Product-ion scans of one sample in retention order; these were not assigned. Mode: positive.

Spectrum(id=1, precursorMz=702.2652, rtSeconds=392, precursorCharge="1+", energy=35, data=[(311.1514, 55), (393.5637, 98), (685.2925, 100)])

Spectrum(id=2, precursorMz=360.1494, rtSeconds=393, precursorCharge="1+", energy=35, data=[(127.0900, 3), (145.0786, 4), (163.1611, 5), (180.0812, 8), (198.1102, 7), (258.9619, 3), (276.7719, 4), (289.0628, 15), (307.0039, 9), (324.2948, 33), (325.0115, 100), (342.2933, 17), (342.8966, 43)])

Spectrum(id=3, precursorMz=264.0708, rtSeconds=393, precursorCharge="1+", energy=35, data=[(200.1380, 3), (228.1382, 22), (246.0699, 100)])

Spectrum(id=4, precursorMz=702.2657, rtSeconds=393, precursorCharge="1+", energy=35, data=[(328.4213, 70), (430.9190, 53), (583.9407, 100), (685.5259, 69)])

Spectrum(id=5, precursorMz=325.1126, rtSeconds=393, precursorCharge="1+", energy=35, data=[(113.0855, 2), (144.9416, 3), (162.8918, 3), (212.1375, 4), (268.2050, 100), (269.1989, 58), (271.0975, 3), (282.0870, 3), (288.8116, 10)])

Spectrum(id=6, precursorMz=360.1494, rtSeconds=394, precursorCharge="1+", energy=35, data=[(127.1580, 4), (145.0535, 3), (162.9741, 5), (180.0928, 7), (198.1677, 5), (259.0468, 3), (276.7432, 4), (288.2604, 3), (289.0772, 11), (306.9871, 7), (324.1407, 20), (324.9732, 100), (341.9048, 5), (342.7690, 52)])

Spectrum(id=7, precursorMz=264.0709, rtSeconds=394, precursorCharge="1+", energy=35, data=[(200.1797, 3), (228.0843, 23), (246.0593, 100)])

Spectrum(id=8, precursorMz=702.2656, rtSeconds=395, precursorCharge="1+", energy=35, data=[(263.0721, 26), (431.4285, 37), (478.3811, 100), (503.3303, 41), (521.8608, 77), (637.9363, 53), (685.2059, 54)])

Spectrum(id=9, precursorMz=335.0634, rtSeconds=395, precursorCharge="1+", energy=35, data=[(123.0719, 100)])

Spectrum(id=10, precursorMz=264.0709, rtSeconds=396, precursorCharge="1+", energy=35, data=[(200.1608, 3), (228.0012, 21), (246.0175, 100)])

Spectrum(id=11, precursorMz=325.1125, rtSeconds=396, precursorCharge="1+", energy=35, data=[(145.1015, 3), (163.0414, 5), (212.1860, 3), (259.0081, 2), (268.1718, 100), (269.1423, 44), (271.0484, 6), (282.1711, 3), (288.0031, 3), (288.8461, 21), (306.9636, 3)])

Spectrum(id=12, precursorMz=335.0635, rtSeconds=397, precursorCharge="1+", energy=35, data=[(96.0585, 8), (99.0506, 4), (104.9053, 5), (111.1112, 3), (123.8687, 8), (162.9775, 7), (172.8246, 2), (188.9436, 8), (212.7935, 15), (219.0624, 100), (222.0928, 13), (223.0694, 31), (261.2704, 18), (289.0957, 17), (299.2090, 11), (306.8189, 4), (317.2768, 3), (326.1649, 8)])

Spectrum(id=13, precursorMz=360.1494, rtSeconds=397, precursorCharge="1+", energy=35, data=[(127.0714, 4), (145.0530, 3), (163.1413, 4), (180.0869, 10), (198.0473, 8), (288.8368, 11), (306.0041, 3), (306.8840, 9), (324.3072, 27), (325.0429, 100), (342.3199, 23), (342.9751, 45)])

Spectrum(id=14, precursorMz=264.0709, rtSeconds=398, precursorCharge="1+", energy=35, data=[(200.1122, 7), (218.1913, 3), (228.0671, 28), (246.1122, 100)])

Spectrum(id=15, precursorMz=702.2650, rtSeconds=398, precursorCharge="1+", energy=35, data=[(449.2885, 44), (467.3967, 100), (491.8596, 26), (520.8022, 73), (522.0954, 37), (540.0397, 96), (641.3630, 59), (685.2830, 78)])

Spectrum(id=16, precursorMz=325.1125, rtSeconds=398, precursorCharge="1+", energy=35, data=[(163.0638, 2), (212.1916, 3), (268.1306, 100), (269.2301, 39), (270.9274, 4), (282.1212, 3), (288.9763, 8), (306.9559, 4)])

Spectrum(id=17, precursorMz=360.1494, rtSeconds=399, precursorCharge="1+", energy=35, data=[(145.0742, 4), (162.9552, 5), (180.0775, 10), (198.1949, 10), (259.0526, 3), (276.8191, 3), (288.7958, 15), (306.8800, 9), (324.1391, 19), (324.8576, 100), (342.1620, 17), (342.9437, 42)])

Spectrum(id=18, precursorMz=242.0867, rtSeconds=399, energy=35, data=[(180.1228, 4), (188.9227, 16), (198.1693, 10), (206.9971, 13), (224.0852, 100), (224.9380, 36)])

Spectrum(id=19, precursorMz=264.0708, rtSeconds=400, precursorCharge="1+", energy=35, data=[(174.1354, 2), (200.1563, 9), (218.1164, 6), (228.0446, 28), (229.0561, 4), (246.0118, 100)])

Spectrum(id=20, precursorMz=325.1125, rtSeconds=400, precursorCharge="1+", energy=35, data=[(147.1771, 2), (163.0434, 4), (212.0777, 4), (268.2141, 100), (269.2884, 37), (271.0257, 5), (279.0972, 2), (282.0784, 3), (288.2368, 3), (289.0353, 15), (306.9619, 8)])

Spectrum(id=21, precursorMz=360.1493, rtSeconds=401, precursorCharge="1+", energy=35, data=[(127.1690, 4), (145.0765, 4), (163.0179, 5), (180.0436, 10), (198.1614, 8), (258.9254, 4), (289.0962, 10), (306.9755, 7), (324.1828, 19), (324.8819, 100), (342.1140, 14), (342.9337, 49)])

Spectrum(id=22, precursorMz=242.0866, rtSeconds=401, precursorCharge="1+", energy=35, data=[(152.1794, 6), (156.1715, 8), (180.2000, 13), (188.9859, 15), (198.1177, 38), (206.7678, 17), (224.0349, 100), (224.9094, 46)])

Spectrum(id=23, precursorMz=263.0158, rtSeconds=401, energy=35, data=[(134.1105, 8), (185.1191, 10), (199.0348, 3), (203.1260, 4), (217.0556, 10), (226.9469, 27), (228.0212, 14), (245.0374, 100), (245.9934, 5), (253.9801, 3)])

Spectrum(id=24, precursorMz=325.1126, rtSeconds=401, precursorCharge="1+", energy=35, data=[(147.1221, 2), (163.0658, 2), (212.0714, 4), (268.1725, 100), (269.2287, 40), (271.1096, 3), (279.0133, 2), (288.9834, 9), (307.1487, 4)])

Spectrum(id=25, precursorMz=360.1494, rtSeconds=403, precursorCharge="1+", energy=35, data=[(127.1502, 5), (145.0504, 5), (163.0101, 6), (180.1378, 11), (198.1483, 8), (276.7593, 4), (288.2819, 4), (288.9690, 14), (306.1290, 5), (306.9801, 11), (325.0698, 100), (342.1180, 15), (342.9210, 58)])

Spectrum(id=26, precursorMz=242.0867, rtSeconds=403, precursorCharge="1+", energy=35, data=[(138.1103, 2), (152.1114, 18), (156.1538, 15), (180.1175, 38), (189.0434, 13), (198.1384, 88), (206.1552, 2), (206.8660, 9), (224.0220, 100), (225.0309, 32)])

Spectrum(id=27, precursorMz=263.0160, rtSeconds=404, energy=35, data=[(129.9783, 5), (134.1616, 2), (147.0890, 5), (185.0592, 7), (199.0645, 5), (203.0724, 15), (210.2328, 2), (227.1215, 46), (228.0840, 29), (245.0921, 100), (246.0657, 4)])

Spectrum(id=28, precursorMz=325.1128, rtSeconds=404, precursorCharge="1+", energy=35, data=[(147.1374, 2), (212.1216, 4), (268.1978, 100), (269.1830, 29), (271.0350, 2), (289.0606, 7), (307.0121, 6)])

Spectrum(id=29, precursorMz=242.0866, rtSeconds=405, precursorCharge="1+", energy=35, data=[(110.0841, 15), (138.1586, 2), (152.1762, 16), (156.0880, 14), (180.0627, 35), (189.1043, 10), (198.0981, 82), (206.9372, 11), (224.0408, 100), (224.9521, 39)])

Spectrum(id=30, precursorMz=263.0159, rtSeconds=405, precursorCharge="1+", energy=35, data=[(134.1010, 10), (148.1022, 6), (185.1209, 4), (199.1207, 5), (203.1395, 5), (208.9784, 7), (217.1384, 26), (227.0508, 33), (228.0667, 15), (245.0604, 100), (246.2034, 5)])

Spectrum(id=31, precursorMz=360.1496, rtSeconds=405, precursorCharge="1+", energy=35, data=[(119.1392, 2), (127.0606, 4), (136.1175, 7), (145.0652, 2), (163.1441, 5), (180.0770, 8), (198.0199, 4), (276.7043, 4), (288.8388, 14), (306.7591, 9), (324.0753, 12), (324.9225, 100), (342.1727, 10), (342.9214, 42)])

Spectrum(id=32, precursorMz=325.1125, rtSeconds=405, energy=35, data=[(212.1989, 3), (268.1996, 100), (269.2212, 35), (270.9659, 3), (288.8153, 9), (306.9430, 7)])

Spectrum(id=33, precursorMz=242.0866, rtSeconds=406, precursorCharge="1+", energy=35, data=[(110.0893, 12), (156.1647, 10), (180.1002, 22), (189.0554, 12), (198.1082, 63), (206.0013, 3), (206.9165, 13), (224.0786, 100), (224.9480, 32)])

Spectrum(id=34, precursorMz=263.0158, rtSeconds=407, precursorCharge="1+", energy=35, data=[(129.0825, 5), (130.1671, 19), (134.1408, 5), (147.1104, 22), (148.0899, 9), (172.8947, 2), (185.2081, 4), (201.1384, 5), (203.0434, 4), (209.9758, 5), (214.2509, 3), (217.0962, 21), (227.2724, 24), (228.0899, 22), (245.1598, 100), (246.0384, 2)])

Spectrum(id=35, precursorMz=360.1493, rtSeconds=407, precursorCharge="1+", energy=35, data=[(119.1263, 13), (127.1651, 3), (136.0330, 26), (145.0973, 3), (162.9142, 3), (180.0322, 5), (198.1478, 3), (258.8573, 3), (276.8791, 4), (289.0098, 8), (306.7510, 6), (324.7908, 100), (342.1563, 15), (342.9135, 27)])

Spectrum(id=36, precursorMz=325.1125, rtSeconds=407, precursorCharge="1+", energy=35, data=[(212.1445, 4), (268.1744, 100), (269.2898, 29), (278.9786, 2), (288.9677, 6), (306.9500, 5)])

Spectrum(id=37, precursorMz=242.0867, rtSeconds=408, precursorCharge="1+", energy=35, data=[(152.1619, 8), (156.1559, 7), (180.2012, 15), (189.0564, 14), (198.1966, 35), (206.1700, 5), (207.0546, 9), (224.0313, 100), (224.9808, 37)])

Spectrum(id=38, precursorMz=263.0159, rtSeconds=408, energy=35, data=[(128.9935, 6), (130.1428, 6), (147.1835, 9), (148.1085, 8), (184.9660, 3), (187.2302, 3), (199.0893, 4), (210.1474, 3), (217.1142, 32), (219.0504, 3), (227.0697, 26), (228.0784, 27), (230.0589, 4), (245.1562, 100), (246.1313, 2)])

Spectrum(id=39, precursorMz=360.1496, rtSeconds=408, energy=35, data=[(119.0906, 45), (136.0207, 100), (144.9928, 3), (163.0999, 3), (180.0558, 7), (198.0958, 6), (276.8212, 3), (288.7988, 10), (305.8328, 2), (306.8920, 8), (324.2889, 24), (325.0446, 85), (342.2727, 18), (343.0122, 27)])

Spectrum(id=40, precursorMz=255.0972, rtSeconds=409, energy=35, data=[(123.0979, 100)])

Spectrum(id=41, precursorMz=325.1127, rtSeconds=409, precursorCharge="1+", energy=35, data=[(97.1006, 3), (212.2177, 3), (213.1557, 4), (268.1996, 100), (269.2182, 29), (282.0468, 2), (289.0028, 5), (307.0480, 4)])

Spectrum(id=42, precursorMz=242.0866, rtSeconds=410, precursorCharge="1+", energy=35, data=[(152.1037, 7), (156.1763, 5), (180.1644, 12), (188.9681, 13), (198.0824, 26), (206.8140, 16), (224.0275, 100), (224.9874, 37)])

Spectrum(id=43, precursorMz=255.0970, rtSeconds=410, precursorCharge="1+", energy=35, data=[(123.1097, 100)])

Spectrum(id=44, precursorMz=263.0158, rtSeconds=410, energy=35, data=[(129.1393, 3), (130.1074, 6), (148.1521, 8), (185.1138, 3), (199.1254, 4), (203.1877, 3), (217.2122, 26), (227.0225, 18), (228.0586, 14), (234.9500, 3), (245.0829, 100), (246.2650, 2)])

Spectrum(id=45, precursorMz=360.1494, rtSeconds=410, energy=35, data=[(119.1551, 49), (136.1204, 100), (180.0496, 5), (198.1381, 5), (226.2308, 6), (231.1257, 2), (245.0937, 3), (288.9925, 9), (306.7228, 5), (324.3007, 14), (325.0193, 70), (341.1796, 6), (342.0025, 10), (342.8103, 39)])

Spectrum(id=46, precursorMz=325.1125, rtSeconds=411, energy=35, data=[(97.1181, 23), (213.0031, 10), (227.1022, 2), (268.1622, 100), (269.1421, 35), (279.0267, 2), (288.8683, 6), (306.9286, 4)])

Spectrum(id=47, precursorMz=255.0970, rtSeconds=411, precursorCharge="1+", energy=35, data=[(123.0798, 100)])

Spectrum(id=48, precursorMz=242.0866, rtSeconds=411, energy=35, data=[(152.1867, 3), (156.1881, 4), (180.1721, 9), (189.0742, 15), (198.1731, 19), (206.9290, 14), (224.0425, 100), (225.0003, 40)])

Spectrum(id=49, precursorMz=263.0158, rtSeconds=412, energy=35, data=[(130.1175, 4), (134.0974, 10), (147.1723, 5), (148.1697, 4), (199.1412, 7), (217.0364, 14), (227.0358, 19), (227.9980, 27), (245.0604, 100), (246.1230, 24)])

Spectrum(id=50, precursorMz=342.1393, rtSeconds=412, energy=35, data=[(118.1333, 100), (213.2080, 2), (245.2522, 3), (274.0757, 3), (324.1205, 6)])

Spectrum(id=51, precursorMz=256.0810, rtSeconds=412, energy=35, data=[(124.0101, 100), (134.0392, 2), (155.1644, 7), (238.0675, 3)])

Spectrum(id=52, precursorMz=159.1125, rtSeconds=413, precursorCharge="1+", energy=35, data=[(89.1270, 5), (111.1180, 2), (112.0819, 5), (114.0205, 2), (115.0852, 8), (116.0465, 5), (117.0174, 5), (127.1000, 44), (131.0615, 29), (139.9358, 2), (141.1397, 100), (142.1286, 10), (151.1813, 4)])

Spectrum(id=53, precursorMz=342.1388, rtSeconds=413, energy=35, data=[(136.1660, 31), (141.9745, 6), (147.0586, 7), (180.1675, 10), (206.8745, 9), (210.9812, 7), (213.0574, 26), (222.0623, 11), (230.9625, 8), (242.2618, 6), (245.1661, 22), (257.1772, 9), (270.9059, 9), (273.8273, 39), (278.1701, 21), (296.3293, 23), (298.0502, 14), (305.9730, 37), (310.0248, 44), (322.0916, 10), (324.1096, 100), (325.1580, 14)])

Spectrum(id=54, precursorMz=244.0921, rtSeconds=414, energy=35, data=[(112.0822, 100), (227.1010, 3)])

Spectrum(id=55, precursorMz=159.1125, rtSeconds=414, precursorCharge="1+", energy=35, data=[(97.0775, 2), (99.0723, 2), (113.0900, 6), (114.0841, 3), (114.9822, 4), (117.1587, 4), (127.1472, 29), (131.1658, 10), (141.0902, 100), (141.9986, 12)])

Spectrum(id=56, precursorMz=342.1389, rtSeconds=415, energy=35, data=[(118.0849, 100), (274.1194, 4), (310.0250, 3), (323.8740, 4)])

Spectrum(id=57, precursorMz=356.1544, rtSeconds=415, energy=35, data=[(118.1112, 100)])

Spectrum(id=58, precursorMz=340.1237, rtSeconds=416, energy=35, data=[(108.1401, 2), (130.0952, 11), (146.8394, 5), (211.0138, 100), (265.0516, 14), (308.0306, 17), (322.0570, 16), (323.1938, 4)])

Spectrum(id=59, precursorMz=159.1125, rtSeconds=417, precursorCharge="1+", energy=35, data=[(77.1095, 2), (103.1019, 3), (113.0938, 4), (115.0999, 5), (116.0799, 3), (131.0641, 11), (141.0476, 100), (142.1329, 8)])

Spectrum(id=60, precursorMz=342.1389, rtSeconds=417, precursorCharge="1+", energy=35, data=[(118.1554, 100), (144.1913, 5), (273.9971, 14), (309.9784, 16), (323.3815, 2), (324.0463, 4), (324.8783, 3)])

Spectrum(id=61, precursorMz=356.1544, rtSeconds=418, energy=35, data=[(118.0926, 100)])

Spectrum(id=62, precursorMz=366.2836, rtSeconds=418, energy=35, data=[(173.2163, 4), (204.1374, 4), (219.2138, 9), (220.1501, 2), (249.0669, 100), (277.9246, 3), (286.1418, 2), (299.9570, 2), (334.0465, 4), (348.1856, 3), (349.1219, 2)])

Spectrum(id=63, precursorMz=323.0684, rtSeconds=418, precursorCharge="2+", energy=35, data=[(130.0639, 100), (233.0975, 3), (258.6290, 54), (260.9990, 6), (276.7841, 10), (278.9664, 4), (285.6447, 55), (287.0258, 2), (291.5748, 50), (292.2159, 7), (304.9567, 6), (314.6552, 83), (387.0532, 100), (388.0667, 9), (395.9825, 11), (412.9718, 4), (441.1545, 17), (498.0791, 5), (516.0515, 70), (517.0993, 7), (570.1104, 11)])

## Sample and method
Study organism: Brassica oleracea var. capitata
MS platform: LTQ-FT (Thermo Fisher Scientific)
This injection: cultivar: K7-705; organism: Brassica oleracea var. capitata; tissue: leaf
Study: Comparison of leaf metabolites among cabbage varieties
